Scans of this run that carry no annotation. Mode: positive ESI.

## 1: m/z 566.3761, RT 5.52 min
210.1486,100 224.1651,11 211.1512,10 564.3547,10 566.3691,5 381.9828,5 196.1316,5 62.9267,5 155.0838,4 204.9466,4 372.7350,4 331.1878,4 235.1248,4 534.1335,4 301.1370,4 549.1920,4 181.9692,4 195.1233,4

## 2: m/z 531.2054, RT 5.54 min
531.2079,100 487.2169,11 402.2177,9 489.2288,5 488.2187,4 429.2271,4 404.1405,3 245.1615,3 403.2190,2 455.2444,2 430.2345,2 348.1730,2 303.1492,2 445.1656,2 304.1549,2 490.2343,2 414.2160,2 433.1022,1

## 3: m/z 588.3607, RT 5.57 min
588.3604,100 348.1780,46 248.1250,22 349.1795,11 249.1305,6 475.2754,6 210.1492,5 430.2280,3 350.1835,3 306.1341,3 251.1388,3 476.2788,2 230.1179,2 283.0979,2 565.1829,2 362.1995,2 421.7039,2 211.1532,2

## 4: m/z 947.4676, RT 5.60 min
531.2066,100 439.2565,62 532.2086,36 533.2012,23 440.2607,22 593.1635,7 947.4715,6 534.1955,5 944.0551,5 487.2181,5 534.1653,5 445.2887,5 633.3115,5 146.1114,5 280.1910,5 142.1190,4 284.2266,4 308.9792,4

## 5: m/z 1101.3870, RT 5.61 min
593.1776,100 565.1812,42 547.1734,36 594.1795,33 595.1790,19 566.1856,15 548.1773,10 549.1705,6 531.2053,6 567.1818,5 596.1823,5 532.2103,4 551.1589,3 589.1597,3 597.1611,3 504.1306,3 533.2213,2 590.1694,2

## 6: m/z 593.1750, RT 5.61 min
593.1763,100 565.1817,74 590.3597,21 566.1859,21 547.1709,21 339.1429,18 548.1776,16 224.1645,16 589.3598,15 355.1349,13 357.1469,12 321.1301,12 267.0460,11 533.1786,11 249.0373,10 576.1523,9 503.1810,8 567.1885,8

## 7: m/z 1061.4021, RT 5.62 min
553.1883,100 531.2062,59 554.1896,36 1061.4027,20 555.1888,17 532.2128,16 549.1760,8 547.1772,8 548.1857,6 533.2041,5 455.0932,4 534.2086,4 548.1513,4 554.2529,3 593.1782,3 331.0145,3 746.1511,3 531.8594,3

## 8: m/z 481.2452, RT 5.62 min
481.2470,100 212.0843,29 453.2531,23 454.2611,14 368.1622,14 186.1500,12 455.2449,12 155.0277,11 195.1040,11 286.1290,10 354.1861,10 280.1465,10 147.8172,9 333.2049,9 217.1382,8 394.1983,8 133.1057,8 332.2211,8

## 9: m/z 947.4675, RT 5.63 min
531.2064,100 439.2574,37 532.2090,32 440.2648,13 533.2078,10 554.1913,6 565.1744,5 256.1698,5 118.0618,5 531.2707,5 509.2201,4 547.1760,4 435.1002,4 210.0671,4 945.5345,4 528.2063,4 532.2956,4 567.1302,4

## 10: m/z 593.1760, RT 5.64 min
593.1756,100 565.1810,39 547.1715,29 321.1307,20 198.0778,19 224.1616,19 566.1882,18 590.3694,18 589.3677,16 503.1820,14 548.1736,12 285.0576,12 180.0666,9 210.1476,9 326.0298,9 493.2367,8 301.0193,8 418.1804,7

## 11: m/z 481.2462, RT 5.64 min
481.2472,100 212.0846,27 453.2509,25 213.0862,19 454.2594,10 97.0636,10 129.0502,8 274.0877,8 123.0913,8 280.1420,7 268.1106,7 283.0912,7 442.1166,7 144.0543,6 128.0297,6 286.1184,6 223.0965,6 105.0814,6

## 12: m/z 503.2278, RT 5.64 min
503.2298,100 318.0884,22 491.1998,14 411.1059,10 405.4135,9 100.1084,9 336.0951,9 346.1573,8 447.7104,8 403.1764,8 184.0426,8 358.1670,8 311.1552,8 166.0287,8 223.0162,8 376.0812,8 223.1887,7 291.1430,7

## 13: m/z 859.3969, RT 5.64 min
531.2056,100 547.1721,38 565.1790,37 859.4084,34 719.2832,25 566.1871,20 503.1779,17 759.3101,15 532.2084,15 841.3864,15 354.2361,13 567.1779,12 521.1770,12 843.3886,10 533.1955,9 535.1915,9 357.1525,9 485.1703,9

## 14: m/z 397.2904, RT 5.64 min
397.2922,100 379.2842,26 395.0482,21 140.0588,18 283.0879,18 254.1806,16 380.2820,14 55.9689,13 226.2527,13 368.1761,12 369.1888,12 275.1068,12 318.0601,12 238.9751,11 300.2015,11 102.8632,11 98.0371,11 344.1408,11

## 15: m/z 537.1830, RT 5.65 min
534.2068,100 535.2047,47 490.2151,34 509.2226,15 533.2003,9 491.2162,7 492.2127,7 350.1325,6 510.2209,5 433.2296,5 403.2258,4 406.1497,4 404.2257,4 449.1880,4 519.1509,4 489.2183,3 385.1263,3 407.1438,3

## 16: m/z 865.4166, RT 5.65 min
531.2067,100 532.2092,47 533.1957,21 548.1709,15 531.3262,9 503.1821,9 355.2388,8 534.1989,7 844.3742,6 355.1263,5 616.2426,5 496.7348,5 553.1819,5 385.1358,5 531.1335,5 198.0791,5 347.0638,5 528.1974,5

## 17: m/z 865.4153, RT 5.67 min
531.2044,100 532.2075,35 533.2047,11 322.1348,11 503.1785,10 547.1838,9 569.1902,9 517.2493,7 528.1973,7 553.1805,7 549.1719,7 357.1506,6 504.9972,6 565.1804,6 749.2354,6 379.2759,6 635.2805,6 224.1619,6

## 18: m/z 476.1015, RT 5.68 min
440.1270,100 441.1317,41 476.1060,33 442.1220,33 267.0917,11 367.2991,10 234.0573,9 443.1265,8 235.0637,8 273.0543,7 437.1822,7 447.3103,7 185.0482,7 220.0394,7 186.1680,6 219.8298,6 384.1564,6 393.2163,6

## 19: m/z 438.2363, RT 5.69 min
438.2377,100 283.0885,12 243.1326,7 262.1480,7 392.2697,6 435.7145,6 341.2268,6 172.0118,6 107.9344,6 358.1748,6 363.1110,6 142.1213,6 143.0743,6 259.0700,5 298.1706,5 357.0871,5 137.1310,5 180.0119,5

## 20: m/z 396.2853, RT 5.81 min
396.2863,100 274.0905,14 394.3371,13 183.0949,11 295.1839,8 199.0714,8 321.2414,8 379.2763,7 255.1561,7 185.0806,6 353.2050,6 104.9774,6 284.0973,6 394.1956,6 187.0679,6 339.2150,6 231.0651,6 135.0784,6

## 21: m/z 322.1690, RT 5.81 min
286.1916,100 227.1555,32 185.1089,31 269.1640,28 251.1547,27 253.1512,26 322.1702,23 154.1190,22 320.2533,17 233.1866,15 287.1960,15 164.1476,13 271.1612,13 176.8641,13 319.2256,12 155.0689,12 304.2334,11 225.1421,11

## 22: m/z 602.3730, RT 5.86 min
602.3755,100 363.1942,32 362.1942,25 224.1660,24 532.2018,21 531.2025,20 225.1656,14 248.1262,13 533.2137,13 320.1425,13 238.1158,10 484.0378,10 100.1125,10 224.1353,9 377.9673,9 151.0064,9 568.7043,9 489.2848,8

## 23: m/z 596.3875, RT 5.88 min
224.1642,100 531.1976,39 225.1690,32 210.1490,24 596.3890,22 593.1737,21 594.1757,13 565.1859,12 448.1612,11 553.1772,11 356.2052,10 484.2477,10 568.2343,10 218.1508,9 487.2184,9 273.2054,9 210.1735,9 324.1837,9

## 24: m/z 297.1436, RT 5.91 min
283.0948,100 274.0919,32 105.0692,14 275.0882,12 284.0939,12 220.9347,11 240.0699,10 285.0977,9 160.9907,9 277.2191,9 253.0570,9 268.0781,9 295.1094,9 226.1510,8 158.9592,8 114.9532,8 171.1227,8 216.0921,8

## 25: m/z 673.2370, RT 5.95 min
611.2374,100 409.2183,99 671.2397,95 673.2374,85 609.2399,72 612.2378,41 602.3771,31 410.2195,24 629.2432,23 603.3815,18 627.2462,17 610.2415,17 471.2170,16 362.1912,13 472.2231,13 427.2320,9 428.2330,9 577.2698,8

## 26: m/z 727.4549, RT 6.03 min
727.4586,100 664.3658,15 387.1308,9 499.7473,9 146.0584,8 583.0565,8 391.2023,8 615.1469,8 531.2004,7 187.1524,7 240.1194,7 718.3456,7 153.9062,7 367.2185,7 495.1663,7 561.1641,7 602.4138,7 143.1291,7

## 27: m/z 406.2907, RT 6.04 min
406.2930,100 252.9924,19 244.0949,10 253.0951,9 327.1974,8 249.1577,7 237.0084,6 309.6767,6 122.0963,6 164.9492,6 140.0501,6 209.0700,6 275.1268,6 350.2302,6 403.7284,6 103.0410,5 295.0685,5 297.0740,5

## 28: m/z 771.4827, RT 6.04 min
771.4890,100 309.1855,10 467.7180,9 420.1317,9 621.2878,8 651.9836,8 396.2967,8 589.1708,8 689.8080,8 411.2089,7 634.8496,7 274.1010,7 301.2164,7 372.1203,7 179.1238,7 348.2960,7 679.4398,7 436.1964,7

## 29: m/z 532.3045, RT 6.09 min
532.3076,100 487.2160,34 402.2182,31 331.1614,27 488.2170,21 259.1054,17 429.2286,17 376.2450,16 223.1287,12 414.2167,7 303.1497,6 404.1448,6 245.1627,5 403.2227,5 332.1652,5 347.1273,5 386.1183,5 430.2319,5

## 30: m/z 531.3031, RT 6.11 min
531.3044,100 487.2181,8 331.1623,5 429.2296,4 488.2183,3 259.1070,3 376.2455,3 402.2177,2 430.2280,2 403.2216,1 223.1325,1 415.2172,1 347.1174,1 529.1891,1 404.1442,1 304.1553,1 150.0534,1 414.2190,1

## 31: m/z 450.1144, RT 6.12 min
450.1185,100 448.1189,67 414.1374,26 412.1356,19 337.2395,15 322.1617,12 256.1374,11 285.1127,11 227.1577,10 158.9667,9 56.8943,9 165.0641,9 173.2092,9 286.1897,9 412.1795,9 404.1881,9 413.1441,8 414.8166,8

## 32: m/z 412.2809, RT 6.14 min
412.2827,100 297.2062,44 198.0884,25 314.2061,18 394.2764,17 185.0804,17 254.9914,17 337.2349,17 296.1986,16 338.2103,13 254.1550,12 129.0716,11 376.2640,11 295.1949,11 301.1419,10 199.0915,9 395.2842,9 366.2338,9

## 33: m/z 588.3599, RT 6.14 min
588.3629,100 475.2799,35 362.1952,28 476.2889,14 248.1257,13 363.1982,9 573.3890,9 365.2042,8 502.2908,7 519.1843,7 252.1208,7 568.9036,6 388.9929,6 348.1854,6 133.0872,6 367.1040,6 411.2169,5 433.2322,5

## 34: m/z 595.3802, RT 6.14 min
595.3800,100 224.1612,13 375.2366,6 271.1500,6 400.2049,6 256.3000,6 582.7055,6 591.7533,6 211.1182,6 252.0892,6 531.1914,6 575.2969,6 111.0771,6 211.1500,5 349.6791,5 155.0664,5 410.2368,5 532.3041,5

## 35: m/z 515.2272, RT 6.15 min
515.2282,100 513.3336,14 381.1740,9 274.1749,8 513.2383,7 362.9175,7 303.1692,7 512.2406,7 335.0162,6 431.6773,6 344.1188,6 201.1689,6 267.2250,6 386.2313,6 512.3018,5 93.0698,5 308.1259,5 326.1794,5

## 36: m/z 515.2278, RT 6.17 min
515.2294,100 513.3257,27 512.3274,5 274.1833,5 386.2300,5 424.0815,4 485.1985,4 512.2347,4 448.1219,4 298.0845,4 422.1778,4 309.6789,4 403.0286,4 286.1081,4 192.0273,4 306.0903,4 513.4078,4 365.9417,4

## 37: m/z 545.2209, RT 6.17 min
545.2234,100 501.2316,19 443.2472,17 416.2343,13 502.2385,13 428.2278,13 345.1680,12 414.2152,11 503.2232,9 418.1566,9 317.1686,8 203.9903,7 508.0100,7 386.2146,6 447.1927,6 539.2324,6 112.0209,6 498.4930,6

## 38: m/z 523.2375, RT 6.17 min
523.2387,100 184.0415,21 505.2259,15 166.0343,11 314.0652,10 447.2358,9 376.2438,9 506.2370,9 498.5063,8 507.4961,7 225.9910,7 154.0716,7 269.0336,7 278.1323,7 358.1093,7 520.1913,7 238.1832,7 376.2896,7

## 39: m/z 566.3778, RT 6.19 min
566.3781,100 297.2165,32 212.1245,24 435.2885,15 98.0563,14 323.2329,13 438.2980,12 325.1698,12 407.2927,11 228.0795,11 248.1607,11 262.2379,10 421.8220,10 123.1144,10 124.0390,10 233.0812,10 406.6606,10 427.4735,9

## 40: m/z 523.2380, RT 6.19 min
523.2375,100 184.0402,19 314.0680,11 166.0302,10 269.0429,9 399.1422,8 162.0631,8 485.2092,7 212.0589,7 486.1765,7 198.0755,7 249.1902,6 140.0620,6 408.2032,6 342.1977,6 485.2422,6 154.0715,6 163.1172,6

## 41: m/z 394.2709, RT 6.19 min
394.2708,100 122.9819,10 364.1619,10 352.0984,9 148.1196,9 105.0712,9 226.2168,9 241.0947,9 148.0784,8 354.1237,8 221.1003,8 376.2780,8 113.9906,8 344.2256,8 194.1291,8 283.9913,8 357.1243,8 359.2072,8

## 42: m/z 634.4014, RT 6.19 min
634.4026,100 362.1905,30 394.2198,25 248.1251,19 632.3864,13 395.2183,10 253.1013,9 105.0711,8 381.1992,8 489.2773,8 602.3769,8 323.2275,8 300.3738,8 196.1754,8 158.9617,7 224.1620,7 520.0867,7 232.1374,7

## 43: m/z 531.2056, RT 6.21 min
531.2060,100 487.2168,13 529.3240,13 402.2128,8 488.2142,7 304.1511,6 404.1454,5 331.1620,4 529.1887,4 277.1420,4 430.2286,4 403.2157,3 418.2041,3 209.0324,3 376.2472,3 488.2853,3 429.2286,3 346.1633,3

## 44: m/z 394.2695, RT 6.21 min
394.2686,100 276.1079,11 199.0291,9 319.2162,9 374.2462,8 286.3070,7 170.0128,7 317.1733,7 179.9503,7 347.1490,7 153.1268,6 177.0705,6 239.0875,6 262.0736,6 382.7841,6 133.0894,6 282.7283,6 176.1104,6

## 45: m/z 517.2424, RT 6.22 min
517.2445,100 515.3438,22 388.2459,13 389.2429,7 515.2302,5 336.0971,4 308.1028,4 431.1724,4 335.0944,3 208.0907,3 489.2403,2 318.0840,2 390.2552,2 432.1722,2 404.1573,2 360.1658,2 337.0985,2 276.1989,2

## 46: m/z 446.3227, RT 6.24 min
446.3239,100 444.0785,7 394.1989,6 430.1734,3 432.1700,3 168.0507,3 182.0625,3 431.1774,2 444.2182,2 357.7418,2 408.2198,2 286.1890,2 322.1663,2 215.1892,2 222.0930,2 264.1415,2 280.1277,2 377.1708,2

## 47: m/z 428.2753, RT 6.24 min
428.2779,100 213.1636,21 396.2507,16 407.3362,14 212.1632,14 276.1142,13 226.1153,11 139.0418,9 171.1124,9 145.0992,8 397.2527,8 354.1879,7 240.0701,7 294.0165,6 277.1128,6 159.1275,6 288.9604,6 409.2620,6

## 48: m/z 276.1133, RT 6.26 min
276.1140,100 267.1084,11 268.1225,4 198.9929,3 259.1167,3 187.1497,3 193.1130,3 238.1160,3 272.0162,3 221.0000,3 223.0741,3 119.0869,3 233.0748,3 191.0607,2 241.0549,2 245.0451,2 263.1125,2 212.0332,2

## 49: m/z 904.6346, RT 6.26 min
515.3461,100 517.2440,55 516.3491,32 388.2460,16 518.2485,15 517.3499,7 412.2802,6 389.2500,5 519.2440,4 338.2111,4 518.3560,2 520.2543,1 413.2817,1 514.7432,1 489.2530,1 533.2268,1 515.4506,1 531.3040,1

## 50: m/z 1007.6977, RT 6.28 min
517.2471,100 515.3467,75 518.2494,22 516.3494,20 514.2374,6 388.2454,4 519.2446,3 514.7376,3 515.2376,1 517.3547,1 389.2501,1

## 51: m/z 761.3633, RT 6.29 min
514.2377,100 514.7375,66 515.2404,30 516.2347,11 515.7293,11 513.7878,9 495.2682,7 516.7434,6 533.2160,5 513.2852,4 517.2467,4 514.4058,3 534.2529,3 486.1331,3 482.1086,3 276.1875,3 399.3056,3 276.1147,3

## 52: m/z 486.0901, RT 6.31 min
486.0894,100 484.0936,71 448.1192,28 450.1182,25 412.1433,13 451.1128,11 454.1447,10 276.1113,9 452.1136,8 449.0612,8 449.1240,8 478.2879,7 484.0483,6 418.4037,6 414.1329,5 221.1195,5 221.1433,5 351.0686,5

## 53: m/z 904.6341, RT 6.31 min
515.3456,100 517.2443,56 441.2707,29 516.3490,27 388.2453,16 518.2477,14 517.3445,9 442.2736,8 531.2018,8 519.2369,6 399.2118,6 389.2448,5 286.1778,5 412.2890,4 413.2841,4 486.3159,4 531.3196,3 443.2763,3

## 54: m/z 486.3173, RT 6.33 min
486.3175,100 484.0959,34 450.1216,19 448.1117,17 452.1085,15 454.1296,12 216.9766,10 447.1170,10 449.0732,10 441.1903,9 443.1922,9 414.1684,9 447.2727,9 453.1113,8 179.0465,8 224.1084,8 328.1412,8 316.6632,8

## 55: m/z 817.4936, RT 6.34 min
441.2720,100 399.2145,66 442.2734,31 400.2144,18 286.1766,13 515.3477,11 412.2859,9 258.1851,9 394.2734,9 516.3454,8 474.2052,7 381.2050,7 601.7638,6 428.2842,6 214.1801,6 340.2237,6 446.1496,6 150.0297,6

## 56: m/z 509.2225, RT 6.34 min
507.3254,100 509.2259,95 166.0344,16 184.0432,13 296.0538,13 359.0038,12 133.1055,11 97.1014,11 144.0329,11 258.1321,11 271.0451,11 330.0657,11 287.0653,11 353.1301,11 271.0877,10 438.1147,10 455.1063,10 122.0919,10

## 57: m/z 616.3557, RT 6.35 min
616.3554,100 224.1629,15 253.0661,9 382.1846,8 255.0813,8 380.1701,7 463.2767,7 378.2281,6 355.2574,5 495.2683,5 376.1723,5 246.1463,5 478.3591,4 334.1250,4 225.1691,4 377.2424,4 196.1688,4 381.1783,3

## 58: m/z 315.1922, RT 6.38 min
315.1946,100 273.8802,9 235.2009,9 107.0841,8 276.1127,8 194.9953,8 218.9571,7 98.0718,7 313.2073,7 229.0723,7 137.0307,7 313.1138,7 155.0465,7 306.7056,7 123.9838,6 232.9871,6 247.0804,6 291.0887,6

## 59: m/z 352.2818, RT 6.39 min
352.2840,100 116.0690,30 149.1349,21 276.1071,20 194.1125,14 253.1077,12 123.1189,11 216.1038,11 249.0552,11 195.0982,10 98.0600,10 113.0555,10 148.0701,10 214.9147,10 275.0970,10 219.2117,9 318.1666,9 233.8568,9

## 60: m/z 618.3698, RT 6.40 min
618.3691,100 616.3549,63 246.1464,20 224.1641,14 255.0842,12 382.1850,10 380.1709,8 253.0704,6 310.1805,5 378.2372,5 278.1853,5 277.1903,5 378.1891,5 453.2567,5 250.1078,5 268.1097,5 376.2161,5 495.2674,5

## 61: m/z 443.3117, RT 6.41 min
441.2765,100 443.3097,95 245.1499,91 408.2326,66 410.2301,47 361.2054,40 331.2277,38 246.1506,35 267.0839,30 425.3017,30 233.1509,30 369.1237,29 291.2414,28 319.0581,28 105.0670,27 117.8584,27 342.2676,27 363.1750,27

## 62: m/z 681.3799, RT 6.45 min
681.3794,100 265.1422,17 439.2381,17 607.2458,15 507.3010,14 70.8991,12 546.5270,11 268.1270,10 502.7458,10 575.0104,10 665.3065,10 351.2514,10 535.3713,10 366.2845,9 533.3240,9 420.1561,9 440.2335,9 520.7727,9

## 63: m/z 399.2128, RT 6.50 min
399.2147,100 380.3160,69 144.1025,41 381.3181,27 381.2012,23 397.3156,17 250.0866,17 271.1075,17 323.0060,16 181.1539,15 206.9802,15 111.1191,15 256.2522,15 379.9898,15 340.3486,15 382.2861,15 356.3239,14 113.0196,14

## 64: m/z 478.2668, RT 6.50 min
444.0854,100 446.0849,65 478.2683,54 445.0873,20 442.2942,18 253.1014,7 443.2919,6 382.4340,6 406.6890,5 476.3049,5 283.1562,5 314.1466,5 476.1772,5 364.1926,4 267.1144,4 419.2877,4 403.1883,4 147.1138,4

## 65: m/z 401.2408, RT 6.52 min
401.2429,100 399.2127,34 380.3130,20 144.1023,18 301.1657,17 381.3195,17 360.2277,15 283.1571,11 399.3009,9 399.1704,9 289.1428,9 269.9159,9 208.1788,9 262.9574,8 137.0960,8 149.0210,8 177.0574,7 329.8741,7

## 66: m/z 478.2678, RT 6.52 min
478.2713,100 444.0848,74 442.2903,37 446.0847,35 445.0887,23 443.2978,11 476.2972,7 271.1685,6 386.1913,5 476.0317,5 100.8606,5 108.0481,5 475.3068,5 244.0862,5 433.4407,5 476.2591,5 123.0791,5 199.8499,5

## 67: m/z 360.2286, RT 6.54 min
360.2301,100 283.1598,9 358.3625,5 265.1463,4 184.1322,4 275.2156,4 284.1631,3 301.1672,3 284.9614,3 343.2293,3 113.0681,3 148.1099,3 155.1331,3 283.2036,3 309.1292,3 346.9413,3 358.1790,2 326.0964,2

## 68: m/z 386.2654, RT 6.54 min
386.2657,100 353.1630,18 384.2460,12 155.0761,8 240.1006,7 283.1584,7 226.2167,7 275.2123,7 272.1743,6 305.2189,6 168.9530,6 95.0851,6 179.0783,5 142.9313,5 148.1226,5 246.1207,5 273.2283,5 317.1732,5

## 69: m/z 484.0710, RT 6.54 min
484.0779,100 482.0725,88 446.0867,58 448.0876,47 447.0911,19 481.0504,17 445.0901,16 481.2639,15 450.0949,14 293.1261,13 152.1113,12 444.0841,12 482.1475,11 320.1967,11 288.1688,10 448.1820,10 468.3763,10 350.9006,10

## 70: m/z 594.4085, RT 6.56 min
210.1472,100 224.1639,86 211.1535,22 225.1708,12 152.0702,12 167.0929,9 116.9677,8 240.1542,8 385.2767,8 459.7543,8 297.1882,7 212.1548,7 330.1703,6 216.9882,6 591.3912,6 210.1965,6 180.1773,6 444.1043,6

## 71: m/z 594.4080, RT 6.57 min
210.1484,100 224.1647,67 225.1666,20 211.1518,17 385.2643,13 152.0685,13 592.3387,9 146.1183,8 205.1116,8 196.1363,7 338.1195,7 388.2941,7 524.3164,7 109.0891,7 403.1843,7 594.4156,7 325.1088,6 355.2612,6

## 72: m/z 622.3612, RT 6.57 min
559.3586,100 409.2214,48 619.3763,38 410.2203,22 560.3640,21 620.3508,21 620.4408,19 622.3625,18 471.2240,16 264.1494,16 379.1612,15 561.3657,13 496.2778,12 577.3698,12 479.6641,11 582.2486,11 185.0506,11 335.1908,11

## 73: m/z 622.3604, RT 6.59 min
559.3571,100 622.3658,63 619.3712,42 560.3608,38 619.3599,37 409.2188,33 619.3926,29 578.3672,22 620.3580,20 620.4387,18 577.3660,16 379.1732,15 618.3896,15 427.2258,13 225.1659,12 471.2221,12 377.2437,12 410.2232,11

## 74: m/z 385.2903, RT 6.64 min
385.2919,100 100.0766,8 383.2802,8 358.2122,8 71.0533,7 273.2613,7 92.0530,7 365.0323,7 326.2476,7 218.0859,6 260.1441,6 382.3132,6 214.0140,6 215.1365,6 261.0758,6 324.3486,6 355.2914,6 217.1085,5

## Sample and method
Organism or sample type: Cyanobacteria
Instrument: maXis
Preparation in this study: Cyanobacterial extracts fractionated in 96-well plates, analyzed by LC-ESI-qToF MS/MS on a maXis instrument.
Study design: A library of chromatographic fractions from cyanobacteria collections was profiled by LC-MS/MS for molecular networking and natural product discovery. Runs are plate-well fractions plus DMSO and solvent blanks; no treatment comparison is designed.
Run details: method: LC-ESI-qToF MS/MS, maXis
Project: Cyanobacteria
